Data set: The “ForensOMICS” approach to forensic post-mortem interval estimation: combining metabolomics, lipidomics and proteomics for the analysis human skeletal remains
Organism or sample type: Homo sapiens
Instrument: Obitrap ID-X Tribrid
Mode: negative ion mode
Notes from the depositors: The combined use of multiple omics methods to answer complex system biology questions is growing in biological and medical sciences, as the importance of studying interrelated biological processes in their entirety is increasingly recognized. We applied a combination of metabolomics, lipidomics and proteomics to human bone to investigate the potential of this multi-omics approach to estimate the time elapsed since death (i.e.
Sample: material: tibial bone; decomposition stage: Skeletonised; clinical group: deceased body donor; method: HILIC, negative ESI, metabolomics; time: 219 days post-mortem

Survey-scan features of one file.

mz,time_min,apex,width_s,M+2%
604.456,7.94,1.1e5,5,19
356.279,7.94,7.8e4,5,-
638.534,7.94,6.7e4,10,-
656.882,7.94,5.3e4,44,-
640.548,7.94,3.2e4,5,-
531.440,7.94,3.1e4,5,-
650.534,7.95,4.5e4,6,-
500.850,7.95,2.8e4,46,-
916.651,7.96,7.4e4,5,18
628.505,7.96,3.1e4,12,-
672.584,7.98,4.1e4,5,-
614.534,7.98,3.2e4,4,-
810.643,8.00,1.5e5,6,-
810.523,8.00,3.6e4,5,-
671.580,8.01,9.4e4,5,-
1085.698,8.01,4.2e4,7,-
703.534,8.01,3.7e4,4,-
471.382,8.02,8.1e4,4,-
890.635,8.03,1.6e5,5,22
912.592,8.03,1.6e5,6,-
652.510,8.03,7.3e4,6,-
886.575,8.03,7.2e4,6,-
613.513,8.03,7.0e4,4,-
588.492,8.03,4.3e4,5,-
675.531,8.03,4.0e4,4,-
834.574,8.03,3.5e4,6,-
359.261,8.03,3.3e4,4,-
954.561,8.03,3.0e4,7,-
713.558,8.04,1.2e5,6,-
696.503,8.04,3.5e4,4,-
681.584,8.04,3.3e4,4,-
1048.565,8.04,3.2e4,5,-
695.498,8.04,3.1e4,5,-
801.570,8.05,1.5e5,11,-
571.495,8.05,4.6e4,5,-
817.557,8.05,3.3e4,5,-
581.524,8.06,1.3e5,6,-
980.577,8.06,5.3e4,6,-
861.581,8.06,3.7e4,6,-
670.553,8.06,3.5e4,7,-
790.403,8.06,3.1e4,9,-
608.451,8.06,2.9e4,5,-
784.580,8.06,2.8e4,5,-
680.581,8.07,5.1e4,6,-
886.750,8.07,4.0e4,4,-
895.573,8.07,3.2e4,5,-
793.593,8.08,1.1e5,6,-
718.536,8.08,1.1e5,6,-
581.432,8.08,7.0e4,5,31
591.460,8.08,5.6e4,5,-
474.406,8.08,5.1e4,5,-
721.505,8.08,3.8e4,9,-
678.540,8.08,3.7e4,5,-
561.345,8.08,3.2e4,11,-
530.368,8.09,1.2e5,80,-
484.435,8.09,6.7e4,5,-
747.426,8.09,4.8e4,60,-
711.591,8.09,2.9e4,7,-
628.549,8.10,1.4e5,9,-
618.520,8.10,7.6e4,8,41
731.569,8.10,3.5e4,5,-
846.414,8.10,2.9e4,23,-
1060.785,8.11,6.6e4,5,39
697.575,8.12,1.5e5,8,-
930.775,8.12,4.5e4,6,-
645.539,8.12,3.4e4,10,-
724.516,8.12,3.2e4,5,-
506.860,8.12,3.1e4,50,-
991.652,8.13,1.1e5,6,25
735.504,8.14,1.5e5,6,17
700.594,8.15,3.0e4,9,-
613.513,8.16,1.6e5,6,-
978.697,8.16,1.2e5,6,18
725.474,8.16,3.8e4,5,-
883.534,8.16,3.4e4,5,-
452.860,8.16,2.8e4,7,-
710.501,8.17,1.1e5,5,21
664.511,8.17,4.7e4,5,-
723.590,8.18,7.2e4,19,-
798.522,8.18,4.5e4,5,-
670.559,8.18,3.2e4,6,-
824.539,8.19,6.6e4,5,-
821.624,8.19,5.0e4,5,-
853.616,8.19,2.9e4,5,-
560.347,8.20,8.8e4,63,-
744.552,8.20,7.3e4,5,-
838.554,8.20,4.9e4,5,-
899.638,8.20,3.7e4,5,-
769.595,8.20,2.8e4,16,-
527.445,8.20,2.7e4,3,-
617.509,8.21,1.3e5,10,-
652.511,8.21,1.1e5,5,-
727.470,8.21,4.4e4,6,-
559.483,8.21,4.1e4,8,-
623.535,8.21,4.0e4,7,-
844.413,8.22,6.3e4,37,-
659.482,8.22,6.1e4,5,-
970.869,8.22,5.5e4,3,-
893.617,8.22,5.5e4,4,-
774.375,8.22,3.1e4,19,-
708.558,8.22,2.9e4,3,-
616.505,8.23,1.4e5,7,-
609.344,8.23,1.2e5,6,22
672.576,8.23,6.2e4,5,-
855.780,8.23,5.7e4,6,-
969.866,8.23,5.6e4,4,-
618.502,8.23,3.8e4,6,-
601.314,8.23,3.8e4,6,-
662.547,8.23,3.4e4,6,-
626.334,8.23,3.0e4,3,-
491.315,8.23,3.0e4,13,-
897.629,8.24,3.4e4,5,-
806.587,8.25,3.7e4,5,-
491.248,8.25,3.2e4,6,-
694.521,8.25,2.9e4,7,-
599.317,8.26,9.8e4,5,-
920.646,8.26,5.5e4,5,-
685.497,8.26,3.2e4,13,-
495.476,8.27,1.2e5,5,-
737.591,8.27,1.0e5,6,-
722.500,8.27,6.4e4,6,-
676.511,8.27,3.9e4,5,-
493.460,8.27,3.1e4,4,-
740.510,8.27,2.9e4,7,-
841.472,8.27,2.8e4,20,-
652.550,8.28,9.5e4,6,-
643.524,8.28,7.3e4,8,-
824.658,8.28,4.4e4,6,-
510.347,8.28,2.8e4,19,-
1017.669,8.29,8.7e4,5,-
625.514,8.29,8.5e4,6,-
1005.668,8.29,5.5e4,5,-
900.590,8.29,5.0e4,6,-
678.527,8.29,4.3e4,5,-
589.445,8.29,3.9e4,5,-
603.511,8.29,3.8e4,6,-
627.533,8.30,1.4e5,11,-
871.611,8.30,6.0e4,5,-
642.520,8.30,5.7e4,5,-
741.602,8.30,3.4e4,7,-
724.516,8.31,9.1e4,5,-
763.607,8.31,7.1e4,4,-
712.516,8.31,4.3e4,5,-
1048.733,8.31,3.6e4,5,-
845.632,8.31,3.0e4,8,-
630.521,8.32,1.6e5,5,35
588.510,8.32,8.8e4,5,36
914.781,8.32,6.7e4,6,-
1074.801,8.32,5.7e4,5,-
860.642,8.32,4.8e4,9,-
615.529,8.32,4.6e4,4,-
858.573,8.32,3.1e4,18,-
607.324,8.32,3.1e4,34,-
661.399,8.32,2.8e4,19,-
657.540,8.33,6.7e4,4,-
708.533,8.33,3.0e4,6,-
904.651,8.34,7.3e4,5,-
923.643,8.34,6.9e4,4,-
991.633,8.34,3.4e4,13,-
483.326,8.35,1.3e5,81,-
734.520,8.35,6.5e4,6,-
861.579,8.35,5.5e4,7,-
793.593,8.36,1.6e5,9,-
701.591,8.36,1.0e5,6,-
797.397,8.36,5.3e4,60,-
885.668,8.36,4.4e4,6,-
1099.714,8.36,3.9e4,5,-
783.563,8.36,3.8e4,9,-
714.586,8.36,2.9e4,5,-
1060.699,8.37,6.6e4,5,-
761.583,8.37,5.6e4,8,-
914.606,8.37,2.9e4,6,-
855.560,8.37,2.8e4,5,-
830.644,8.38,9.7e4,6,-
716.577,8.38,4.0e4,7,-
815.586,8.39,1.5e5,6,-
605.334,8.40,5.7e4,25,-
700.533,8.40,3.2e4,7,-
718.536,8.40,2.8e4,5,-
841.602,8.41,1.1e5,5,-
785.627,8.41,8.4e4,7,-
715.574,8.41,8.1e4,6,-
744.552,8.41,7.6e4,6,-
622.539,8.41,6.2e4,6,-
631.601,8.41,5.5e4,5,-
612.511,8.41,3.9e4,8,-
897.627,8.41,3.1e4,6,-
816.589,8.42,6.6e4,6,-
733.438,8.42,5.0e4,25,-
885.587,8.42,3.1e4,5,-
583.213,8.42,2.9e4,29,-
632.346,8.42,2.8e4,58,-
859.575,8.42,2.8e4,32,-
646.595,8.42,2.7e4,5,-
484.328,8.43,5.1e4,35,-
699.590,8.44,1.2e5,6,-
684.568,8.44,9.8e4,5,-
763.606,8.44,7.4e4,5,-
519.388,8.44,6.4e4,52,-
762.585,8.44,4.5e4,7,-
